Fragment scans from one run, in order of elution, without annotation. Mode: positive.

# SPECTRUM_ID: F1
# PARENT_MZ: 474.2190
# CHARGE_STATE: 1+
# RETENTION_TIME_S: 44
MZ         RA
129.102    2
189.087    100
190.091    4
201.124    11
241.118    2
247.129    17
258.145    3
263.088    3
430.267    3

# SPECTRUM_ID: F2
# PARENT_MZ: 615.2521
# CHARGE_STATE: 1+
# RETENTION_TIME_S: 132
MZ         RA
132.102    9
227.139    3
239.103    7
255.134    4
275.124    4
319.093    28
337.103    100
338.107    9
355.114    25
373.125    39

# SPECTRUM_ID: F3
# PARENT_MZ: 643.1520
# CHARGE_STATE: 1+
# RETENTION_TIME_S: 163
MZ         RA
293.059    20
299.033    31
337.049    38
339.064    100
355.059    27
496.126    27
580.147    20
624.136    26
625.140    20
643.150    24

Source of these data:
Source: Flavobacterium sp. GV030
Instrument: Q Exactive
Extract: methanol-water (1:1)
Medium: R2A
Strain: Flavobacterium sp. GV030
Method: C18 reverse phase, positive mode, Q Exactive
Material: culture supernatant
Study: Populus trees 153 microbial isolates
